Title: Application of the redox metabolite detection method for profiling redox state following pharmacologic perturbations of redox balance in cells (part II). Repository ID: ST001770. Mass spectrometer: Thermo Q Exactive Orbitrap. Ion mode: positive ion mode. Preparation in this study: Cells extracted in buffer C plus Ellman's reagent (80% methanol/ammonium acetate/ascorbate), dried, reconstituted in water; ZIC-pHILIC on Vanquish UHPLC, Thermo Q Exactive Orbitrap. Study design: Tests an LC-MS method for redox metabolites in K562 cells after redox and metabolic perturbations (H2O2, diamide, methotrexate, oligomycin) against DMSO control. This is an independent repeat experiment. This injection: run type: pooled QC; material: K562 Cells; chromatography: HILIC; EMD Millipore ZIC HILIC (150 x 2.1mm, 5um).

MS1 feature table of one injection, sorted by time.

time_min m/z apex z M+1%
15.16 222.920 9.2e4 - -
15.16 120.055 5.6e4 - -
15.16 710.363 5.3e4 - -
15.16 171.099 5.0e4 - -
15.16 159.168 4.4e4 - -
15.16 178.122 3.9e4 - -
15.16 217.107 3.5e4 - -
15.19 621.317 9.1e4 - -
15.19 262.906 5.5e4 - -
15.19 257.152 4.5e4 - -
15.19 236.897 4.2e4 - -
15.19 358.233 4.2e4 - -
15.19 195.088 3.8e4 - -
15.19 155.118 3.7e4 - -
15.19 114.955 3.5e4 - -
15.23 197.008 5.2e4 - -
15.23 611.183 4.2e4 - -
15.23 310.310 3.9e4 - -
15.23 207.159 3.7e4 - -
15.23 464.143 3.5e4 - -
15.27 203.006 1.5e5 - -
15.27 621.567 6.4e4 - -
15.27 146.160 5.8e4 - -
15.27 828.253 4.6e4 - -
15.27 209.153 4.5e4 - -
15.27 177.091 3.9e4 - -
15.27 550.216 3.4e4 - -
15.27 193.133 3.4e4 - -
15.30 122.006 8.4e4 - -
15.30 139.123 6.2e4 - -
15.30 121.039 3.5e4 - -
15.34 621.442 7.1e4 - -
15.34 146.159 5.4e4 - -
15.37 106.086 3.4e4 - -
15.41 277.179 3.6e4 - -
15.41 304.174 3.4e4 - -
15.45 124.040 4.8e4 - -
15.45 236.897 3.6e4 - -
15.45 532.383 3.4e4 - -
15.48 218.984 7.9e4 - -
